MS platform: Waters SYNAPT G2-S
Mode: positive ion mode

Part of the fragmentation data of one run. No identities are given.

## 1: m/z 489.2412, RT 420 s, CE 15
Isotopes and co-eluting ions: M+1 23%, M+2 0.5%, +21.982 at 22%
{"peakList": [[117.068, 18], [148.039, 12], [155.080, 10], [156.908, 10], [162.998, 11], [199.020, 61], [217.031, 13], [221.000, 10], [236.970, 11], [255.203, 11], [278.208, 10], [289.994, 10], [313.210, 56], [313.219, 13], [317.178, 9], [319.773, 9], [325.006, 12], [387.199, 9], [401.794, 15], [404.826, 12], [418.852, 12], [424.069, 10], [446.727, 10], [447.918, 9], [463.053, 9], [473.834, 9], [474.255, 19], [489.239, 100]]}

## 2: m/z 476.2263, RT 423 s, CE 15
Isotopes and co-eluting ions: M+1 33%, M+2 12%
{"peakList": [[121.101, 34], [124.968, 53], [133.103, 45], [150.056, 43], [154.085, 40], [163.148, 41], [175.147, 34], [187.087, 100], [193.061, 47], [195.170, 40], [220.078, 31], [236.129, 90], [251.025, 37], [254.174, 46], [283.046, 46], [285.224, 46], [299.161, 49], [300.147, 42], [301.138, 50], [301.156, 30], [301.172, 61], [312.190, 74], [333.174, 38], [339.187, 34], [383.225, 54], [389.087, 38], [396.354, 34], [411.304, 37]]}

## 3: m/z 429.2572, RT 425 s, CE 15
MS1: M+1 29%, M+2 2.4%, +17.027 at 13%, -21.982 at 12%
{"peakList": [[107.087, 44], [131.086, 57], [149.131, 44], [165.103, 54], [166.069, 59], [173.131, 68], [176.150, 46], [177.160, 48], [181.121, 52], [184.071, 43], [195.044, 46], [209.115, 100], [217.197, 78], [228.041, 52], [234.107, 54], [234.115, 84], [236.071, 48], [239.174, 52], [243.032, 70], [256.124, 95], [261.079, 56], [297.077, 57], [311.277, 44], [324.701, 56], [387.124, 52], [412.178, 48], [429.252, 65], [429.259, 92]]}

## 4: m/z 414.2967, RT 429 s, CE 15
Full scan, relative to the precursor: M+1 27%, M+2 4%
{"peakList": [[107.088, 62], [119.085, 75], [128.062, 81], [139.107, 51], [147.117, 100], [159.113, 60], [171.114, 67], [173.094, 56], [178.020, 48], [181.063, 52], [195.119, 51], [198.020, 94], [211.142, 62], [215.179, 66], [227.140, 49], [235.174, 73], [239.098, 65], [239.180, 57], [243.172, 57], [253.154, 46], [272.819, 49], [313.088, 63], [315.844, 68], [321.252, 89], [321.260, 68], [334.937, 51], [399.244, 57], [414.294, 83]]}

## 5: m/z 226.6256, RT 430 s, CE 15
{"peakList": [[118.071, 52], [120.070, 86], [129.066, 66], [134.074, 90], [142.077, 100], [145.101, 69], [151.040, 79], [153.070, 66], [155.089, 59], [165.065, 48], [179.083, 69], [186.059, 55], [211.108, 52]]}

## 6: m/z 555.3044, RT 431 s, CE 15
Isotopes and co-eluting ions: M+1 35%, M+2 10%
{"peakList": [[130.088, 18], [145.103, 27], [159.115, 17], [171.963, 15], [184.121, 15], [189.162, 15], [210.088, 24], [211.145, 16], [291.880, 25], [311.114, 16], [338.866, 16], [351.046, 16], [356.259, 23], [359.217, 20], [378.200, 23], [378.263, 19], [379.279, 42], [434.261, 20], [436.277, 22], [449.101, 17], [451.231, 19], [493.243, 19], [508.231, 100], [509.231, 16], [515.196, 20], [527.748, 17], [537.480, 23], [549.754, 23]]}

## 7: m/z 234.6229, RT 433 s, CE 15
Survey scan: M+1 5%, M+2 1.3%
{"peakList": [[118.921, 38], [131.072, 46], [134.942, 34], [135.079, 36], [136.090, 70], [136.890, 28], [148.024, 60], [162.992, 32], [164.051, 40], [165.069, 48], [172.973, 30], [173.079, 38], [173.903, 38], [181.083, 100], [190.083, 80], [196.105, 38], [226.133, 44]]}

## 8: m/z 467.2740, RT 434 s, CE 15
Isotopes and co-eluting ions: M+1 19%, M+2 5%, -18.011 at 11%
{"peakList": [[122.986, 19], [142.939, 16], [153.021, 32], [173.054, 27], [179.103, 26], [221.026, 24], [235.096, 24], [240.876, 27], [250.167, 17], [269.045, 24], [274.160, 16], [275.110, 18], [278.042, 43], [293.200, 16], [293.211, 26], [301.118, 100], [302.011, 16], [305.863, 18], [306.973, 29], [307.781, 16], [336.191, 16], [349.044, 24], [387.235, 21], [407.135, 19], [423.361, 39], [433.823, 21], [436.871, 16], [452.278, 16]]}

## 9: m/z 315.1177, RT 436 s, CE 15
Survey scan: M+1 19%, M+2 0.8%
{"peakList": [[108.902, 100], [109.906, 60], [113.900, 68], [127.153, 47], [127.836, 52], [133.894, 77], [147.118, 66], [153.194, 47], [155.869, 77], [167.117, 69], [174.861, 47], [175.034, 66], [195.863, 61], [200.029, 52], [213.094, 76], [237.251, 47], [241.117, 45], [244.001, 44], [246.072, 58], [246.176, 58], [257.879, 45], [262.305, 76], [267.814, 44], [269.163, 68], [298.857, 44], [300.713, 45], [306.765, 94], [315.120, 68]]}

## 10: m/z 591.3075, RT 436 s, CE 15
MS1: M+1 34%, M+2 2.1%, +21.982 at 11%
{"peakList": [[121.102, 4], [143.087, 4], [225.069, 4], [247.172, 3], [261.754, 4], [287.130, 4], [320.137, 3], [355.138, 5], [359.151, 4], [404.822, 4], [410.272, 4], [412.360, 7], [414.264, 6], [415.124, 4], [415.278, 100], [416.275, 23], [416.285, 23], [417.252, 5], [417.290, 8], [454.265, 8], [459.785, 6], [470.775, 4], [499.262, 4], [523.250, 4], [532.294, 6], [545.985, 14], [555.415, 4], [591.309, 16]]}

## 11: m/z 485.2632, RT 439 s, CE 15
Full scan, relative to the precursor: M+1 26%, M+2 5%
{"peakList": [[115.961, 28], [147.946, 31], [162.109, 34], [178.123, 28], [199.017, 38], [242.095, 50], [259.961, 42], [291.157, 56], [291.163, 42], [294.181, 44], [306.861, 56], [307.226, 72], [308.130, 31], [308.225, 45], [309.186, 34], [309.197, 58], [311.126, 31], [313.209, 100], [316.791, 44], [322.265, 30], [325.217, 34], [343.809, 30], [364.827, 59], [373.202, 39], [381.232, 41], [425.074, 34], [445.217, 64], [469.236, 41]]}

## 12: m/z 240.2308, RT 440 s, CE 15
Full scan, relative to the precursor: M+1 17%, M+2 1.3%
{"peakList": [[101.999, 6], [109.100, 5], [112.016, 9], [115.104, 6], [117.158, 5], [119.935, 5], [121.103, 6], [122.162, 8], [123.844, 7], [124.083, 9], [126.021, 13], [147.877, 6], [152.061, 8], [155.138, 10], [159.835, 8], [163.132, 5], [166.082, 13], [169.063, 6], [172.126, 8], [180.112, 8], [193.098, 7], [200.114, 7], [201.054, 6], [214.001, 5], [214.122, 7], [219.806, 7], [224.272, 9], [240.229, 100]]}

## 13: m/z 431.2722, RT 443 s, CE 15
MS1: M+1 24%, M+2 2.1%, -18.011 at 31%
{"peakList": [[107.085, 22], [119.086, 39], [121.066, 29], [137.098, 30], [137.180, 30], [143.083, 25], [144.093, 21], [154.930, 27], [161.095, 46], [177.127, 72], [185.132, 22], [219.200, 29], [224.840, 37], [225.994, 56], [228.186, 32], [252.078, 29], [258.126, 28], [259.162, 93], [259.168, 73], [275.160, 28], [292.773, 22], [308.065, 36], [331.121, 27], [334.882, 27], [364.101, 35], [369.070, 37], [393.126, 22], [431.275, 100]]}

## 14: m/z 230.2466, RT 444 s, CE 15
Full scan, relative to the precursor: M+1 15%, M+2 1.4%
{"peakList": [[103.922, 100], [112.080, 49], [112.953, 32], [116.998, 49], [120.049, 33], [128.930, 33], [128.982, 49], [131.971, 45], [134.096, 37], [137.929, 37], [146.136, 55], [149.080, 37], [156.128, 36], [158.878, 56], [161.983, 34], [164.802, 40], [168.924, 33], [172.787, 56], [176.902, 40], [179.811, 34], [199.035, 32], [206.175, 36], [211.177, 73], [217.156, 81], [217.247, 33], [218.889, 58], [226.163, 33], [230.247, 96]]}

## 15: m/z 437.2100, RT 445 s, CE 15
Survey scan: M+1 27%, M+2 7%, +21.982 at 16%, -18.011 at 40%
{"peakList": [[105.071, 18], [112.988, 29], [133.090, 24], [160.982, 16], [173.117, 20], [174.138, 18], [176.896, 32], [219.166, 16], [227.747, 26], [235.128, 26], [245.228, 32], [248.300, 100], [259.064, 36], [261.179, 17], [263.163, 31], [264.157, 17], [328.830, 30], [335.065, 20], [371.006, 20], [372.021, 39], [377.220, 18], [400.109, 24], [403.241, 17], [418.712, 32]]}

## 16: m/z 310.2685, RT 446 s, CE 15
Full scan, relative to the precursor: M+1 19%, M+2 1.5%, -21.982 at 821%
{"peakList": [[135.979, 29], [155.051, 28], [165.022, 37], [172.087, 23], [181.082, 51], [183.100, 45], [203.090, 100], [209.867, 22], [209.874, 28], [210.878, 23], [216.134, 40], [218.967, 26], [228.838, 32], [229.054, 23], [269.221, 43], [272.884, 51], [303.816, 28]]}

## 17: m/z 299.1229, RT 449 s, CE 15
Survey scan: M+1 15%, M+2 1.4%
{"peakList": [[106.850, 7], [107.910, 6], [112.023, 8], [130.092, 9], [139.892, 11], [148.912, 8], [150.126, 7], [154.166, 9], [160.962, 24], [169.098, 8], [181.168, 9], [182.930, 7], [185.060, 8], [186.046, 16], [189.869, 7], [201.097, 8], [203.071, 7], [221.041, 7], [222.905, 8], [230.971, 7], [231.110, 7], [241.095, 10], [243.915, 9], [246.113, 6], [248.989, 7], [263.053, 8], [283.208, 7], [299.124, 100]]}

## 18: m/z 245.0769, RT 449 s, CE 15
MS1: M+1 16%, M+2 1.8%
{"peakList": [[127.055, 26], [128.060, 87], [132.066, 34], [145.052, 36], [147.116, 83], [147.907, 26], [152.062, 66], [161.096, 34], [162.082, 26], [166.073, 45], [174.890, 40], [177.131, 51], [181.129, 26], [187.073, 74], [196.052, 36], [201.091, 100], [222.818, 34], [228.192, 85]]}

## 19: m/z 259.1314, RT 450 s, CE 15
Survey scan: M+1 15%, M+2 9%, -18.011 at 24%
{"peakList": [[112.988, 36], [136.095, 50], [137.098, 77], [145.064, 55], [146.071, 56], [148.088, 48], [151.073, 68], [156.091, 79], [157.100, 42], [158.068, 53], [159.076, 72], [165.067, 46], [165.089, 68], [175.075, 87], [187.073, 53], [190.092, 72], [190.098, 51], [198.102, 44], [199.104, 40], [202.099, 40], [211.071, 47], [211.077, 100], [217.116, 39], [226.101, 42], [235.084, 55], [240.265, 65], [241.124, 38], [244.107, 40]]}

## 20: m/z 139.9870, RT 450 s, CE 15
{"peakList": [[100.955, 33], [115.053, 100]]}

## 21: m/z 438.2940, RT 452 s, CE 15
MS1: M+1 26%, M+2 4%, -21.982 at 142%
{"peakList": [[129.876, 11], [153.124, 10], [177.989, 11], [185.080, 18], [195.220, 13], [209.085, 15], [220.769, 12], [227.045, 13], [275.325, 9], [302.955, 13], [303.737, 10], [323.224, 10], [343.810, 10], [357.886, 9], [363.659, 10], [371.772, 9], [371.815, 15], [381.069, 14], [387.322, 9], [389.816, 17], [390.918, 17], [392.962, 10], [396.289, 10], [427.815, 13], [430.672, 18], [435.335, 11], [435.656, 10], [438.295, 100]]}

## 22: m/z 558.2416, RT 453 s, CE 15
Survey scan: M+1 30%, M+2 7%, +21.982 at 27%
{"peakList": [[142.938, 28], [189.089, 26], [224.032, 20], [257.013, 14], [288.916, 30], [301.148, 14], [323.378, 30], [346.812, 13], [352.070, 16], [361.224, 13], [365.198, 14], [365.311, 14], [377.842, 20], [384.218, 16], [391.106, 17], [410.718, 13], [410.855, 14], [413.802, 25], [425.137, 19], [428.118, 22], [438.289, 100], [438.301, 47], [439.290, 18], [451.554, 15], [460.274, 23], [460.285, 21], [469.545, 17], [481.136, 22]]}

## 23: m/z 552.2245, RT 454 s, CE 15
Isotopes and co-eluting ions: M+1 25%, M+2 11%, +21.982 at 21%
{"peakList": [[119.086, 38], [168.104, 30], [171.959, 17], [216.972, 24], [226.919, 18], [265.111, 15], [288.080, 29], [339.187, 27], [361.303, 20], [377.212, 21], [377.261, 16], [379.301, 33], [381.045, 18], [382.749, 32], [390.212, 18], [393.209, 16], [395.222, 100], [397.434, 41], [410.440, 18], [413.230, 18], [420.759, 35], [427.149, 16], [471.049, 29], [474.158, 24], [493.188, 28], [511.215, 25], [511.234, 28], [515.251, 29]]}

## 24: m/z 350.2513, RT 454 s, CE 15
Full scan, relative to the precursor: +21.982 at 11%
{"peakList": [[103.039, 44], [105.070, 79], [115.091, 53], [116.093, 63], [116.896, 44], [117.070, 44], [134.068, 81], [143.089, 53], [145.065, 67], [146.106, 44], [171.116, 41], [174.130, 91], [176.054, 51], [178.084, 79], [179.071, 74], [183.068, 86], [189.120, 42], [191.069, 65], [192.095, 53], [193.084, 47], [202.060, 56], [218.896, 44], [225.126, 72], [246.067, 58], [264.113, 40], [266.134, 47], [270.267, 65], [304.984, 100]]}

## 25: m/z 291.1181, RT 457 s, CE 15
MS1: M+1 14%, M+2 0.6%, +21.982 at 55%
{"peakList": [[108.043, 68], [109.030, 100], [111.067, 41], [129.068, 44], [131.083, 56], [134.048, 53], [141.910, 79], [151.122, 56], [176.089, 53], [181.131, 47], [195.070, 50], [208.116, 44], [209.930, 59], [217.116, 68], [218.063, 53], [218.131, 85], [233.930, 79], [244.168, 85], [250.039, 68], [250.969, 44], [274.190, 59]]}

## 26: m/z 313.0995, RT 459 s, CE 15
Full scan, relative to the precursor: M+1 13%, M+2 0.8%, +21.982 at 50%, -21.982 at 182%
{"peakList": [[116.895, 42], [119.048, 73], [119.070, 55], [125.068, 70], [139.120, 70], [174.125, 82], [183.114, 42], [201.145, 85], [256.076, 100], [289.185, 61]]}

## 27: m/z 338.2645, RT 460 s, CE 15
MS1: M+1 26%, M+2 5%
{"peakList": [[104.011, 15], [106.989, 16], [109.906, 15], [112.885, 20], [114.142, 14], [119.969, 13], [121.962, 18], [122.965, 18], [128.017, 20], [134.950, 15], [144.974, 14], [190.955, 18], [194.843, 13], [197.078, 13], [211.008, 20], [219.145, 18], [227.883, 36], [231.077, 16], [263.285, 20], [296.982, 16], [307.892, 14], [308.682, 17], [310.049, 25], [310.194, 38], [311.937, 21], [313.971, 17], [330.024, 19], [338.267, 100]]}

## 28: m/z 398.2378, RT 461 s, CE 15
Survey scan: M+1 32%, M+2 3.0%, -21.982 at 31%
{"peakList": [[132.997, 18], [148.124, 21], [154.179, 11], [169.099, 22], [177.091, 11], [185.096, 12], [200.861, 12], [201.894, 12], [211.111, 18], [218.954, 19], [223.037, 18], [230.161, 11], [265.760, 15], [292.212, 15], [311.722, 12], [312.272, 12], [314.193, 13], [314.981, 11], [332.988, 12], [337.201, 13], [344.909, 13], [348.846, 17], [351.915, 23], [352.978, 12], [377.189, 23], [382.276, 23], [388.152, 21], [398.234, 100]]}

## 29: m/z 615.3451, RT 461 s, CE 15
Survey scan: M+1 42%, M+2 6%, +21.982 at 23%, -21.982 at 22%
{"peakList": [[130.965, 38], [147.051, 85], [150.970, 35], [160.831, 73], [178.921, 38], [190.957, 36], [228.765, 53], [295.097, 36], [297.116, 36], [373.165, 41], [385.734, 35], [387.839, 48], [388.135, 38], [399.843, 47], [424.009, 50], [434.821, 35], [439.322, 47], [440.326, 42], [441.218, 39], [441.321, 100], [443.273, 52], [460.281, 36], [469.095, 56], [507.075, 58], [509.167, 68], [510.324, 42], [515.226, 39], [598.147, 70]]}

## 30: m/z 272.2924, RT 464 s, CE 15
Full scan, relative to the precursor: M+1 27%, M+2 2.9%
{"peakList": [[104.877, 31], [118.860, 27], [128.060, 37], [128.982, 22], [145.108, 20], [148.084, 18], [154.012, 18], [162.088, 66], [168.092, 17], [170.071, 18], [172.936, 52], [185.145, 17], [190.119, 57], [225.148, 39], [260.105, 31], [272.292, 100]]}

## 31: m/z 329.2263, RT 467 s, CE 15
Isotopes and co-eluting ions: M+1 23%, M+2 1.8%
{"peakList": [[128.062, 54], [130.892, 88], [148.086, 30], [159.078, 44], [159.921, 30], [198.906, 42], [229.803, 46], [249.922, 78], [267.058, 34], [267.168, 52], [268.120, 36], [270.187, 56], [286.183, 40], [304.133, 100], [329.227, 65]]}

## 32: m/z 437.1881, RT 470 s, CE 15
{"peakList": [[103.053, 5], [135.015, 5], [183.103, 7], [194.825, 6], [198.145, 6], [217.879, 4], [258.234, 9], [259.166, 4], [265.158, 4], [269.060, 7], [272.109, 5], [277.722, 5], [302.065, 12], [304.859, 6], [318.846, 7], [319.715, 5], [325.943, 5], [364.818, 5], [365.278, 6], [367.897, 17], [386.792, 5], [391.224, 5], [399.474, 17], [400.081, 6], [437.191, 100]]}

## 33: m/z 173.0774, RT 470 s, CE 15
{"peakList": [[108.069, 87], [116.061, 100], [117.046, 48], [144.079, 74], [147.063, 58], [161.092, 52]]}

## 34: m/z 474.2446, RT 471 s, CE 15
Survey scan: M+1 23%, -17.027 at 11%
{"peakList": [[123.117, 29], [135.002, 12], [179.156, 16], [218.143, 13], [227.158, 18], [227.170, 13], [287.138, 12], [292.089, 13], [299.203, 12], [312.790, 12], [315.179, 12], [316.184, 22], [316.814, 12], [353.261, 11], [382.808, 11], [391.124, 35], [392.799, 20], [405.941, 17], [409.087, 13], [412.048, 19], [416.904, 16], [425.948, 11], [432.868, 17], [435.223, 15], [440.433, 13], [448.263, 13], [459.169, 12], [474.243, 100]]}

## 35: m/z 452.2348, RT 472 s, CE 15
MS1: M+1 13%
{"peakList": [[102.953, 23], [119.087, 21], [139.879, 15], [170.091, 15], [172.990, 25], [175.144, 19], [177.159, 25], [181.066, 15], [184.888, 25], [194.879, 19], [240.912, 16], [290.241, 16], [298.097, 28], [310.836, 31], [313.265, 16], [321.178, 17], [324.838, 28], [333.651, 34], [346.293, 18], [355.754, 20], [369.084, 20], [386.221, 24], [409.272, 20], [413.269, 19], [415.004, 19], [418.795, 40], [437.965, 49], [452.232, 100]]}

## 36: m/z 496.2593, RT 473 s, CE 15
{"peakList": [[128.953, 39], [149.094, 33], [164.048, 28], [189.011, 72], [199.038, 59], [223.062, 39], [300.822, 41], [303.258, 35], [330.107, 31], [330.144, 35], [339.293, 41], [344.833, 26], [349.009, 30], [365.120, 31], [365.375, 28], [384.766, 100], [385.756, 28], [386.177, 37], [413.234, 37], [428.109, 30], [431.241, 43], [437.189, 44], [444.758, 33], [445.449, 57], [446.954, 30], [448.146, 35], [496.255, 56], [496.265, 29]]}

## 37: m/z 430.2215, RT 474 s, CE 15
{"peakList": [[117.071, 52], [136.924, 67], [137.060, 90], [170.122, 53], [196.851, 77], [243.131, 97], [255.170, 70], [261.160, 100], [275.872, 57], [278.899, 87], [294.033, 57], [297.966, 47], [304.778, 60], [327.139, 50], [340.653, 63], [344.315, 57], [362.428, 73], [395.199, 50], [411.366, 97], [424.848, 87]]}

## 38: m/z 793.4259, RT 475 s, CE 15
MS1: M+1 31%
{"peakList": [[111.093, 72], [242.844, 67], [304.866, 49], [325.166, 77], [352.881, 87], [388.238, 69], [391.845, 51], [430.018, 79], [452.018, 54], [454.736, 54], [488.770, 82], [491.200, 72], [499.208, 59], [547.829, 77], [560.786, 54], [609.227, 79], [630.663, 100], [632.188, 54], [637.729, 100], [639.064, 62], [659.002, 69], [659.740, 95], [674.913, 54], [678.618, 64], [678.995, 59], [705.906, 56], [740.874, 74], [759.591, 69]]}

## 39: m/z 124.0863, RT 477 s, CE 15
{"peakList": [[108.512, 100]]}

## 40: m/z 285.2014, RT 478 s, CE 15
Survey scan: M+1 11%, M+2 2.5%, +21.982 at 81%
{"peakList": [[106.084, 93], [110.068, 31], [116.083, 36], [129.066, 52], [131.949, 23], [141.068, 100], [142.087, 26], [148.089, 46], [154.013, 23], [158.067, 25], [173.106, 48], [189.839, 46], [194.096, 34], [203.103, 30], [205.766, 26], [226.215, 59], [227.195, 97], [239.115, 33], [239.126, 64], [244.154, 33], [246.912, 25], [255.066, 25], [268.291, 41], [270.240, 38]]}

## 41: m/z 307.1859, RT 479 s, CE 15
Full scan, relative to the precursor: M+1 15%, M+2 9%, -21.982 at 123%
{"peakList": [[113.109, 55], [123.075, 40], [138.081, 98], [139.991, 29], [159.117, 59], [166.911, 37], [175.987, 67], [218.950, 100], [227.883, 37], [250.086, 31], [291.066, 37]]}

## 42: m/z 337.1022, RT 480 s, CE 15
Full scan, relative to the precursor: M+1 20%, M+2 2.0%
{"peakList": [[100.121, 6], [101.992, 5], [107.044, 9], [107.921, 6], [113.149, 9], [114.099, 6], [126.070, 7], [129.946, 9], [157.973, 7], [164.108, 10], [179.879, 6], [184.166, 8], [192.946, 6], [197.958, 6], [200.123, 8], [206.186, 7], [216.818, 6], [223.845, 13], [235.171, 5], [246.245, 8], [272.159, 8], [282.031, 6], [301.764, 7], [309.345, 7], [309.758, 6], [315.175, 6], [329.651, 9], [337.102, 100]]}

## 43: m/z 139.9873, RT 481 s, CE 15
{"peakList": [[114.833, 34], [119.056, 100]]}

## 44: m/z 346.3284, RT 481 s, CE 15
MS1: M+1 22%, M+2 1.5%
{"peakList": [[108.079, 53], [121.028, 58], [138.877, 37], [172.969, 100], [211.948, 67], [215.014, 42], [234.281, 42], [277.146, 44], [283.120, 42], [290.212, 44], [298.309, 47], [299.320, 65], [329.190, 42]]}

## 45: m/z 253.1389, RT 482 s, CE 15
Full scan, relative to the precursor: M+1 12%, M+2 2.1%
{"peakList": [[105.069, 57], [122.058, 84], [133.090, 38], [140.877, 41], [151.113, 100], [235.151, 62]]}

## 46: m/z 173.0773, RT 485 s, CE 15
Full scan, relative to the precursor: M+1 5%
{"peakList": [[131.061, 79], [133.061, 58], [133.090, 65], [148.087, 100], [159.101, 92], [173.075, 96]]}

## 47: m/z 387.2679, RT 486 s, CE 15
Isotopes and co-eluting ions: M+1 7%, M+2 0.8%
{"peakList": [[123.065, 17], [140.068, 15], [168.019, 19], [184.979, 14], [223.151, 14], [283.263, 58], [289.168, 29], [387.267, 100]]}

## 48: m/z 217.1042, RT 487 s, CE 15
{"peakList": [[100.955, 31], [118.920, 100], [128.062, 31], [134.956, 35], [135.068, 39], [145.052, 49], [163.060, 33], [179.096, 67], [184.111, 92], [204.106, 73]]}

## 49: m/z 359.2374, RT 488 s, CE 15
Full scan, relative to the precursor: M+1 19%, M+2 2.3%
{"peakList": [[100.987, 2], [106.030, 2], [114.874, 2], [125.120, 2], [127.918, 3], [169.207, 2], [180.065, 2], [200.977, 2], [212.232, 3], [217.154, 2], [220.761, 2], [227.936, 2], [259.114, 4], [260.787, 2], [269.981, 4], [283.001, 3], [285.227, 3], [293.173, 2], [306.850, 3], [309.066, 2], [318.224, 3], [326.286, 2], [329.962, 3], [330.000, 2], [338.165, 2], [340.077, 3], [357.004, 3], [359.238, 100]]}

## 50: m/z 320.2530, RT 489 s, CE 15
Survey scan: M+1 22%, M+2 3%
{"peakList": [[105.067, 39], [131.845, 32], [152.005, 31], [155.017, 25], [161.136, 25], [189.974, 32], [196.996, 44], [197.058, 100], [212.109, 29], [228.190, 25], [228.860, 44], [245.878, 37], [251.047, 24], [251.233, 25], [255.225, 42], [258.910, 51], [304.151, 24], [304.857, 69], [309.170, 37]]}

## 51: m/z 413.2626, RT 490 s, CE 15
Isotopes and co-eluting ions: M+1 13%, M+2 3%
{"peakList": [[109.102, 23], [128.064, 57], [148.886, 23], [156.038, 47], [158.976, 28], [171.001, 33], [183.118, 50], [218.851, 33], [225.161, 33], [238.869, 25], [295.221, 52], [298.315, 30], [301.140, 53], [316.116, 28], [352.189, 27], [396.318, 25], [413.262, 100]]}
